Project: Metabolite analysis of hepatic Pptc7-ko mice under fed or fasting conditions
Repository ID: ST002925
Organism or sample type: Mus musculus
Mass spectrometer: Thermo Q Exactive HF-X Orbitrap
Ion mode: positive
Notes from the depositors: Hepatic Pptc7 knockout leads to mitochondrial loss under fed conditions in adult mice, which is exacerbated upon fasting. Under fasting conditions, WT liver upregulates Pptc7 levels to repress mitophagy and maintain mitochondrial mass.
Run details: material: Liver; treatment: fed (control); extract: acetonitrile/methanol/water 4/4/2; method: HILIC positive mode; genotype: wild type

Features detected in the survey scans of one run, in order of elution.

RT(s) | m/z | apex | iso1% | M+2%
142 | 267.817 | 5.9e5 | - | -
142 | 611.324 | 4.7e5 | - | -
142 | 589.310 | 4.7e5 | 63 | -
142 | 374.362 | 4.5e5 | - | -
142 | 522.597 | 3.5e5 | 34 | -
143 | 99.056 | 1.0e6 | - | -
143 | 499.291 | 8.0e5 | - | -
143 | 111.519 | 6.1e5 | - | -
144 | 481.280 | 1.8e6 | - | -
144 | 292.139 | 4.6e5 | - | -
144 | 444.275 | 3.7e5 | - | -
145 | 161.092 | 2.5e6 | 7 | -
145 | 304.284 | 1.9e6 | 17 | -
145 | 244.263 | 1.7e6 | - | -
145 | 139.042 | 1.7e6 | - | -
145 | 256.299 | 8.1e5 | 22 | -
145 | 783.394 | 6.3e5 | 36 | -
145 | 272.294 | 5.7e5 | - | -
145 | 570.457 | 3.8e5 | - | -
146 | 443.272 | 2.6e6 | 48 | -
146 | 682.307 | 2.4e6 | 37 | -
146 | 805.376 | 1.9e6 | 37 | -
146 | 477.175 | 1.7e6 | 21 | -
146 | 721.505 | 1.4e6 | - | -
146 | 144.065 | 1.1e6 | - | -
146 | 365.177 | 9.7e5 | 19 | -
146 | 401.261 | 8.2e5 | - | -
146 | 576.236 | 6.3e5 | 33 | -
146 | 784.488 | 5.0e5 | - | -
146 | 370.294 | 3.9e5 | - | -
146 | 434.759 | 3.3e5 | - | -
147 | 122.071 | 3.4e5 | - | -
147 | 123.055 | 1.5e6 | - | -
147 | 160.097 | 1.4e6 | 12 | -
147 | 445.749 | 5.2e5 | - | -
148 | 232.061 | 5.6e5 | - | -
149 | 222.152 | 6.3e5 | - | -
149 | 130.123 | 3.7e5 | - | -
149 | 560.262 | 2.3e6 | 32 | -
149 | 346.331 | 1.8e6 | 28 | -
149 | 584.857 | 4.2e5 | - | -
149 | 446.253 | 3.8e5 | - | -
149 | 245.266 | 3.4e5 | - | -
150 | 269.101 | 2.5e6 | - | -
150 | 266.088 | 7.4e5 | - | -
150 | 645.239 | 6.0e5 | - | -
150 | 309.130 | 5.3e5 | - | -
150 | 269.181 | 4.9e5 | - | -
150 | 628.883 | 4.7e5 | - | -
150 | 267.033 | 4.7e5 | - | -
150 | 401.763 | 4.1e5 | - | -
150 | 210.079 | 1.3e6 | - | -
150 | 178.107 | 1.1e6 | - | -
152 | 542.807 | 3.1e5 | - | -
153 | 606.368 | 9.0e5 | - | -
153 | 936.718 | 6.2e5 | 60 | -
154 | 538.280 | 3.5e6 | 30 | 6
154 | 460.268 | 4.0e5 | - | -
154 | 274.568 | 3.6e5 | - | -
154 | 586.833 | 3.4e5 | - | -
155 | 608.846 | 3.9e5 | - | -
157 | 708.511 | 9.0e5 | 56 | -
157 | 912.535 | 3.4e5 | - | -
157 | 467.763 | 4.5e5 | - | -
159 | 185.165 | 7.2e5 | - | -
162 | 465.285 | 2.3e6 | 43 | -
162 | 356.352 | 1.9e6 | 22 | -
162 | 358.367 | 7.8e5 | - | -
162 | 694.495 | 6.9e5 | - | -
162 | 268.180 | 6.0e5 | 21 | -
162 | 423.274 | 5.9e5 | - | -
162 | 293.190 | 3.4e5 | 50 | -
163 | 104.107 | 1.2e6 | - | -
163 | 79.990 | 3.3e6 | - | -
163 | 123.941 | 1.8e6 | - | -
166 | 148.982 | 4.4e5 | - | -
169 | 128.107 | 3.4e6 | 9 | -
170 | 189.073 | 1.8e6 | 8 | -
170 | 372.347 | 4.9e5 | 22 | -
171 | 163.123 | 2.3e6 | 12 | -
171 | 496.272 | 5.1e5 | - | -
172 | 291.272 | 5.0e5 | - | -
172 | 514.283 | 7.2e5 | - | -
173 | 536.264 | 7.7e5 | - | -
174 | 290.268 | 2.5e6 | - | -
174 | 558.246 | 4.1e5 | - | -
175 | 272.185 | 4.0e5 | - | -
176 | 127.073 | 9.0e5 | - | -
176 | 531.309 | 5.2e5 | - | -
177 | 81.045 | 1.3e6 | - | -
177 | 98.072 | 8.7e5 | - | -
179 | 406.202 | 4.2e5 | - | -
180 | 218.175 | 3.2e5 | - | -
181 | 374.362 | 3.9e5 | - | -
181 | 190.020 | 3.1e5 | - | -
183 | 107.967 | 2.1e6 | - | -
183 | 252.107 | 3.1e5 | - | -
183 | 81.045 | 1.3e6 | - | -
183 | 214.253 | 4.5e5 | - | -
183 | 140.082 | 3.1e5 | - | -
184 | 98.072 | 1.0e6 | - | -
184 | 258.108 | 4.6e5 | - | -
184 | 234.206 | 3.7e5 | - | -
185 | 274.568 | 5.2e5 | - | -
185 | 137.150 | 4.0e5 | - | -
185 | 316.181 | 3.4e5 | - | -
185 | 822.475 | 3.2e5 | - | -
185 | 242.284 | 1.9e6 | 20 | -
185 | 627.534 | 3.7e5 | - | -
186 | 112.051 | 9.6e5 | - | -
186 | 874.564 | 3.5e5 | - | -
188 | 173.067 | 1.3e6 | - | -
189 | 138.043 | 1.9e6 | - | -
189 | 104.107 | 1.6e6 | - | -
189 | 154.053 | 8.2e5 | - | -
189 | 273.166 | 4.6e5 | - | -
189 | 95.061 | 4.2e5 | - | -
189 | 181.009 | 3.9e5 | - | -
189 | 200.054 | 2.5e6 | - | -
189 | 346.331 | 2.2e6 | 21 | -
189 | 239.248 | 3.4e5 | - | -
192 | 276.280 | 3.8e6 | 7 | -
192 | 175.001 | 2.8e6 | - | -
192 | 178.072 | 2.4e6 | 11 | -
192 | 192.159 | 1.8e6 | 11 | -
192 | 487.298 | 1.3e6 | 45 | -
192 | 272.258 | 1.2e6 | - | -
192 | 829.553 | 1.2e6 | - | -
192 | 799.489 | 9.1e5 | 58 | 19
192 | 250.104 | 9.0e5 | - | -
192 | 936.718 | 8.9e5 | 65 | -
192 | 628.382 | 7.6e5 | 27 | -
192 | 821.473 | 6.3e5 | - | -
192 | 273.977 | 5.3e5 | - | -
192 | 176.035 | 3.6e5 | - | -
192 | 231.251 | 7.1e5 | - | -
192 | 256.263 | 6.0e5 | - | -
192 | 273.083 | 6.0e5 | - | -
192 | 652.336 | 5.1e5 | 40 | -
192 | 295.066 | 3.5e5 | - | -
193 | 81.045 | 1.3e6 | - | -
193 | 113.071 | 1.2e6 | - | -
193 | 98.072 | 1.1e6 | - | -
194 | 332.315 | 6.0e5 | 25 | -
194 | 445.287 | 5.0e5 | - | -
194 | 241.191 | 4.5e5 | - | -
194 | 274.569 | 3.5e5 | - | -
195 | 260.258 | 7.3e5 | - | -
195 | 650.395 | 6.4e5 | 81 | -
195 | 166.097 | 5.1e5 | - | -
195 | 489.776 | 3.6e5 | - | -
195 | 213.232 | 3.5e5 | - | -
196 | 130.086 | 1.4e6 | - | -
196 | 672.909 | 3.6e5 | 53 | -
197 | 630.859 | 3.8e5 | - | -
197 | 114.091 | 6.7e5 | - | -
198 | 171.149 | 8.1e5 | - | -
198 | 154.097 | 3.1e5 | - | -
200 | 114.091 | 7.3e5 | - | -
200 | 252.033 | 5.2e5 | - | -
200 | 230.051 | 1.2e6 | - | -
203 | 332.330 | 2.2e6 | 26 | -
203 | 123.941 | 1.9e6 | - | -
203 | 120.966 | 9.7e5 | - | -
203 | 228.232 | 4.6e5 | - | -
203 | 908.687 | 3.9e5 | 51 | -
203 | 892.693 | 3.4e5 | 63 | -
203 | 652.872 | 3.2e5 | - | -
204 | 130.086 | 2.4e6 | - | -
204 | 114.091 | 9.8e5 | - | -
207 | 98.072 | 7.3e5 | - | -
207 | 305.303 | 7.1e5 | - | -
208 | 115.063 | 1.1e6 | - | -
208 | 202.216 | 6.7e5 | 16 | -
208 | 244.227 | 3.9e5 | - | -
210 | 377.145 | 1.4e6 | - | -
210 | 399.127 | 4.4e5 | 20 | -
210 | 227.125 | 3.3e6 | 10 | -
210 | 372.346 | 9.7e5 | 19 | -
210 | 529.273 | 9.1e5 | - | -
211 | 152.022 | 7.5e5 | - | -
211 | 155.092 | 6.6e5 | - | -
211 | 177.074 | 6.0e5 | - | -
212 | 115.063 | 1.3e6 | - | -
213 | 81.045 | 1.3e6 | - | -
213 | 98.072 | 9.2e5 | - | -
214 | 528.270 | 2.9e6 | - | -
214 | 721.506 | 1.1e6 | 57 | 13
214 | 509.311 | 6.3e5 | 60 | -
214 | 489.318 | 6.3e5 | 32 | -
214 | 672.408 | 5.4e5 | - | -
214 | 629.356 | 4.4e5 | - | -
214 | 709.514 | 3.9e5 | - | -
214 | 289.046 | 3.1e5 | - | -
215 | 232.227 | 4.7e5 | - | -
216 | 166.072 | 2.3e6 | 7 | -
216 | 142.086 | 7.3e5 | - | -
218 | 286.310 | 7.3e5 | - | -
218 | 270.315 | 4.2e5 | - | -
220 | 142.122 | 5.1e5 | - | -
